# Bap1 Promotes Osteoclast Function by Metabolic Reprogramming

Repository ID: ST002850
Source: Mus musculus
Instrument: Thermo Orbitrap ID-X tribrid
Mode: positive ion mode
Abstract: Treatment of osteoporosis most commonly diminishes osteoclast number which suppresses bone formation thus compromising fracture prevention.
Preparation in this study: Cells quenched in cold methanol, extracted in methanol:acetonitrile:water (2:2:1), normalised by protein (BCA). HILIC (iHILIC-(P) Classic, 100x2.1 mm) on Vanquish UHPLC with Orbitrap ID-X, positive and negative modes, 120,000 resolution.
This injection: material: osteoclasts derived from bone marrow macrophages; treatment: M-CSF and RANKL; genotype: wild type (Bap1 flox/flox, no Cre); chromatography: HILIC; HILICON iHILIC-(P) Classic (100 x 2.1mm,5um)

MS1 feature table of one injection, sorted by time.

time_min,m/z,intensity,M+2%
3.07,246.243,7.5e3,-
3.07,350.217,6.7e3,-
3.07,92.038,6.6e3,-
3.07,420.259,6.5e3,-
3.10,289.660,1.5e4,-
3.10,171.102,9.4e3,-
3.10,291.999,9.1e3,-
3.10,177.127,8.6e3,-
3.10,139.112,8.0e3,-
3.13,74.096,1.0e5,-
3.13,118.065,8.5e4,-
3.13,164.057,6.4e4,-
3.13,115.087,6.3e4,-
3.13,85.076,3.3e4,-
3.13,226.180,2.3e4,-
3.13,394.353,1.3e4,-
3.13,406.353,1.2e4,-
3.13,215.128,1.0e4,-
3.13,296.186,9.4e3,-
3.13,197.117,9.1e3,-
3.13,751.546,7.8e3,-
3.13,714.028,7.5e3,-
3.13,353.232,7.3e3,-
3.13,144.066,6.9e3,-
3.13,213.148,6.5e3,-
3.13,334.186,6.4e3,-
3.13,148.097,6.4e3,-
3.16,167.090,1.1e5,-
3.16,228.196,3.4e4,-
3.16,239.139,1.5e4,-
3.16,178.123,1.4e4,-
3.16,127.087,1.4e4,-
3.16,75.055,1.2e4,-
3.16,344.228,8.6e3,-
3.16,184.072,7.7e3,-
3.16,74.097,7.1e3,-
3.16,146.081,6.9e3,-
3.19,362.327,5.9e4,-
3.19,316.200,5.6e4,-
3.19,86.060,1.8e4,-
3.19,569.402,1.6e4,-
3.19,298.114,1.3e4,-
3.19,288.005,7.4e3,-
3.22,239.175,9.2e4,-
3.22,631.393,4.9e4,-
3.22,242.284,3.9e4,-
3.22,112.087,1.2e4,-
3.22,109.065,9.9e3,-
3.22,129.077,7.2e3,-
3.25,286.310,3.4e4,-
3.25,282.191,3.2e4,-
3.25,102.046,3.2e4,-
3.25,472.349,1.8e4,-
3.25,111.080,1.5e4,-
3.25,227.139,1.5e4,-
3.25,119.073,1.3e4,-
3.25,107.049,1.3e4,-
3.25,195.088,1.3e4,-
3.25,231.124,1.2e4,-
3.25,200.128,8.9e3,-
3.25,210.112,5.9e3,-
3.28,76.076,5.3e4,-
3.28,144.102,4.4e4,-
3.28,166.090,3.1e4,-
3.28,166.082,2.1e4,-
3.28,93.070,1.8e4,-
3.28,144.081,1.8e4,-
3.28,248.170,1.5e4,-
3.28,570.288,9.4e3,-
3.28,179.093,8.2e3,-
3.28,244.063,7.6e3,-
3.28,300.202,6.4e3,-
3.31,91.054,6.9e4,-
3.31,284.295,4.7e4,-
3.31,131.049,3.3e4,-
3.31,149.060,2.8e4,-
3.31,101.060,1.3e4,-
3.31,716.346,1.3e4,-
3.31,311.185,1.2e4,-
3.31,433.212,1.0e4,-
3.31,100.039,8.8e3,-
3.31,369.227,7.5e3,-
3.31,301.151,7.5e3,-
3.31,94.053,5.6e3,-
3.34,120.084,3.3e4,-
3.34,166.091,2.5e4,-
3.34,106.086,2.3e4,-
3.34,169.097,1.9e4,-
3.34,276.196,1.7e4,-
3.34,269.222,1.1e4,-
3.34,383.218,1.0e4,-
3.34,95.049,1.0e4,-
3.34,160.097,8.9e3,-
3.34,303.166,8.1e3,-
3.34,376.233,7.8e3,-
3.34,332.186,7.6e3,-
3.34,156.077,6.9e3,-
3.37,455.189,6.1e4,-
3.37,127.073,3.4e4,-
3.37,89.071,2.3e4,-
3.37,141.114,1.9e4,-
3.37,120.084,1.7e4,-
3.37,571.332,1.4e4,-
3.37,237.087,1.2e4,-
3.37,103.056,1.0e4,-
3.37,125.082,1.0e4,-
3.37,297.242,1.0e4,-
3.37,190.086,9.1e3,-
3.37,439.186,8.5e3,-
3.37,205.082,8.5e3,-
3.37,136.087,7.7e3,-
3.37,127.075,7.2e3,-
3.37,224.128,6.1e3,-
3.37,193.134,5.7e3,-
3.40,228.098,1.5e5,-
3.40,326.378,4.4e4,-
3.40,368.425,3.5e4,-
3.40,113.048,1.9e4,-
3.40,95.024,1.6e4,-
3.40,94.040,1.5e4,-
3.40,341.045,1.3e4,-
3.40,500.356,1.2e4,-
3.40,388.394,1.2e4,-
3.40,157.061,9.7e3,-
3.40,210.050,9.1e3,-
3.40,380.228,8.4e3,-
3.40,269.175,7.3e3,-
3.40,543.350,7.3e3,-
3.43,350.218,2.0e4,-
3.43,112.053,1.9e4,-
3.43,585.840,1.2e4,-
3.43,102.055,1.2e4,-
3.43,103.131,1.1e4,-
3.43,135.066,1.0e4,-
3.43,128.082,7.8e3,-
3.46,570.329,2.7e4,-
3.46,364.552,1.2e4,-
3.46,291.999,9.8e3,-
3.46,441.250,9.7e3,-
3.46,124.059,9.4e3,-
3.46,199.180,8.4e3,-
3.49,104.107,3.3e4,-
3.49,461.254,2.7e4,-
3.49,130.086,2.2e4,-
3.49,732.554,2.2e4,-
3.49,606.062,1.8e4,-
3.49,345.003,1.7e4,-
3.49,488.272,1.6e4,-
3.49,609.057,1.5e4,-
3.49,208.127,1.0e4,-
3.49,714.028,9.9e3,-
3.49,212.237,9.9e3,-
3.49,543.387,9.8e3,-
3.49,731.171,6.6e3,-
3.52,298.347,2.4e4,-
3.52,720.020,1.7e4,-
3.52,495.063,1.6e4,-
3.52,365.550,1.4e4,-
3.52,723.052,1.2e4,-
3.52,365.207,1.2e4,-
3.52,433.248,1.0e4,-
3.52,651.318,9.1e3,-
3.52,79.230,9.0e3,-
3.52,557.053,8.0e3,-
3.55,554.057,5.5e4,-
3.55,794.353,1.2e4,-
3.55,258.279,1.2e4,-
3.55,79.229,1.1e4,-
3.58,102.128,8.8e4,-
3.58,445.055,1.9e4,-
3.58,194.070,1.8e4,-
3.58,159.113,1.2e4,-
3.58,608.059,1.1e4,-
3.58,874.074,9.3e3,-
3.58,341.009,8.8e3,-
3.61,407.265,2.9e4,-
3.61,745.372,2.1e4,-
3.61,183.035,1.4e4,-
3.61,311.548,1.1e4,-
3.64,342.337,3.9e4,-
3.64,447.052,1.8e4,-
3.64,716.025,1.8e4,-
3.64,453.705,1.0e4,-
3.64,128.071,8.7e3,-
3.67,118.091,3.7e4,-
3.67,794.854,1.9e4,-
3.67,79.007,8.4e3,-
3.70,495.239,3.0e4,-
3.70,196.067,2.2e4,-
3.70,312.547,1.9e4,-
3.70,98.073,1.1e4,-
3.70,132.066,9.6e3,-
3.73,118.089,1.5e5,-
3.73,234.041,3.3e4,-
3.73,118.092,2.7e4,-
3.73,435.272,2.6e4,-
3.73,118.093,2.1e4,-
3.73,126.066,1.5e4,-
3.76,173.478,1.0e5,-
3.76,327.141,5.2e4,-
3.76,137.052,4.6e4,-
3.76,307.044,4.1e4,-
3.76,137.053,3.3e4,-
3.76,144.102,3.2e4,-
3.76,453.204,2.7e4,-
3.76,137.054,2.5e4,-
3.76,808.584,2.3e4,-
3.76,718.022,2.2e4,-
3.76,662.061,2.1e4,-
3.76,122.098,1.5e4,-
3.76,137.057,1.4e4,-
3.76,137.033,1.4e4,-
3.79,110.035,1.3e5,-
3.79,119.035,1.2e5,-
3.79,132.104,9.5e4,-
3.79,204.128,7.6e4,-
3.79,204.117,7.5e4,-
3.79,843.420,7.5e4,-
3.79,559.151,7.3e4,-
3.79,132.106,5.8e4,-
3.79,640.439,5.6e4,-
3.79,86.097,5.5e4,-
3.79,400.183,4.9e4,-
3.79,204.132,3.1e4,-
3.79,270.085,3.0e4,-
3.79,94.040,2.9e4,-
3.79,813.396,2.2e4,-
3.79,92.038,2.0e4,-
3.79,480.176,1.5e4,-
3.79,138.030,1.3e4,-
3.82,85.028,1.0e5,-
3.82,173.479,1.0e5,-
3.82,132.105,9.8e4,-
3.82,205.120,4.6e4,-
3.82,760.585,3.5e4,-
3.82,146.081,3.1e4,-
3.82,145.049,2.7e4,-
3.82,521.271,1.3e4,-
3.84,873.431,9.7e4,-
3.84,499.251,7.8e4,-
3.84,204.118,4.2e4,-
3.84,373.062,4.1e4,-
3.84,133.099,2.3e4,-
3.84,810.600,2.2e4,-
3.84,498.340,2.1e4,-
3.84,512.210,1.6e4,-
3.87,790.443,7.9e4,-
3.87,530.330,7.7e4,-
3.87,373.281,7.4e4,-
3.87,526.262,6.3e4,-
3.87,371.192,5.5e4,-
3.87,856.404,5.3e4,-
3.87,256.300,4.7e4,-
3.87,227.114,4.2e4,-
3.87,597.157,3.4e4,-
3.87,299.208,2.5e4,-
3.87,123.092,1.7e4,-
3.90,596.315,1.9e4,-
3.93,495.766,4.3e4,-
3.93,844.459,3.1e4,-
3.93,660.064,2.1e4,-
3.93,875.071,1.5e4,-
3.93,664.057,1.2e4,-
3.96,710.071,5.4e4,-
3.96,422.733,4.9e4,-
3.96,162.076,4.2e4,-
3.96,175.054,2.3e4,-
3.96,485.235,1.4e4,-
3.96,416.215,1.1e4,-
3.99,651.317,1.2e5,-
3.99,181.038,8.1e4,-
3.99,358.197,2.8e4,-
3.99,341.045,2.7e4,-
3.99,566.294,2.6e4,-
3.99,608.059,1.9e4,-
3.99,449.224,1.5e4,-
3.99,290.002,1.3e4,-
4.02,604.385,1.5e5,-
4.02,503.246,3.2e4,-
4.02,184.072,2.4e4,-
4.02,418.554,2.3e4,-
4.02,337.051,2.3e4,-
4.02,518.308,1.6e4,-
4.02,656.069,1.5e4,-
4.02,603.066,1.5e4,-
4.02,604.064,1.4e4,-
4.02,286.044,1.4e4,-
4.02,136.076,1.4e4,-
4.02,311.548,1.3e4,-
4.02,292.000,1.3e4,-
4.02,105.070,9.9e3,-
4.02,79.008,9.5e3,-
4.02,71.037,8.5e3,-
4.05,722.887,1.0e5,-
4.05,210.043,8.2e4,-
4.05,553.059,7.0e4,-
4.05,479.261,5.9e4,-
4.05,551.062,5.5e4,-
4.05,360.188,4.2e4,-
4.05,574.129,4.2e4,-
4.05,339.048,4.1e4,-
4.05,177.087,3.6e4,-
4.05,296.124,3.6e4,-
4.05,364.552,3.4e4,-
4.05,606.062,2.8e4,-
4.05,345.177,2.4e4,-
4.05,257.124,1.6e4,-
4.05,394.048,1.2e4,-
4.05,447.219,1.2e4,-
4.08,393.050,1.1e5,-
4.08,707.076,1.0e5,-
4.08,536.308,1.0e5,-
4.08,552.060,8.5e4,-
4.08,88.076,8.4e4,-
4.08,721.055,8.4e4,-
4.08,502.324,8.1e4,-
4.08,650.854,6.7e4,-
4.08,499.057,6.5e4,-
4.08,497.060,5.9e4,-
4.08,554.057,5.9e4,-
4.08,327.166,5.2e4,-
4.08,389.056,4.0e4,-
4.08,605.063,3.9e4,-
4.08,607.060,3.7e4,-
4.08,142.061,3.6e4,-
4.08,402.198,3.1e4,-
4.08,348.326,2.9e4,-
4.08,782.569,2.8e4,-
4.08,419.552,2.3e4,-
4.08,469.240,2.3e4,-
4.08,397.045,2.2e4,-
4.08,365.550,2.2e4,-
4.08,196.067,2.2e4,-
4.08,658.066,2.1e4,-
4.08,573.343,1.8e4,-
4.08,343.006,1.7e4,-
4.08,367.547,1.6e4,-
4.08,79.229,1.5e4,-
4.08,79.452,1.0e4,-
4.10,446.054,1.5e5,57
4.10,444.057,1.4e5,-
4.10,391.053,1.1e5,-
4.10,222.097,1.1e5,-
4.10,224.113,1.0e5,-
4.10,460.313,8.8e4,-
4.10,289.041,8.5e4,-
4.10,587.267,7.0e4,-
4.10,501.054,6.3e4,-
4.10,515.355,6.2e4,-
4.10,344.041,6.0e4,-
4.10,232.044,5.9e4,-
4.10,694.347,5.6e4,-
4.10,130.050,5.3e4,-
4.10,770.938,5.0e4,-
4.10,395.047,4.8e4,-
4.10,450.048,4.8e4,-
4.10,230.047,4.4e4,-
4.10,274.140,4.0e4,-
4.10,228.269,3.9e4,-
4.10,442.060,3.8e4,-
4.10,332.181,3.1e4,-
4.10,84.044,3.0e4,-
4.10,324.167,2.8e4,-
4.10,348.176,2.8e4,-
4.10,358.172,2.7e4,-
4.10,561.320,2.6e4,-
4.10,417.555,2.5e4,-
4.10,382.343,2.4e4,-
4.10,144.066,2.4e4,-
4.10,662.061,2.3e4,-
4.10,495.063,2.3e4,-
4.10,723.052,2.2e4,-
4.10,412.219,2.2e4,-
4.10,670.341,1.9e4,-
4.10,194.070,1.8e4,-
4.10,959.437,1.7e4,-
4.10,588.288,1.7e4,-
4.10,397.172,1.6e4,-
4.10,291.038,1.5e4,-
4.10,79.230,1.4e4,-
4.10,473.235,1.3e4,-
4.13,617.278,1.6e5,-
4.13,138.055,1.6e5,-
4.13,207.097,1.5e5,-
4.13,147.076,1.3e5,-
4.13,315.166,1.2e5,-
4.13,295.129,9.0e4,-
4.13,186.076,7.8e4,-
4.13,183.043,7.7e4,-
4.13,376.154,7.7e4,-
4.13,687.216,6.2e4,-
4.13,372.188,4.5e4,-
4.13,126.022,4.5e4,-
4.13,127.050,4.4e4,-
4.13,289.151,4.1e4,-
4.13,326.071,4.1e4,-
4.13,415.219,3.9e4,-
4.13,271.202,3.8e4,-
4.13,96.044,3.8e4,-
4.13,401.203,3.7e4,-
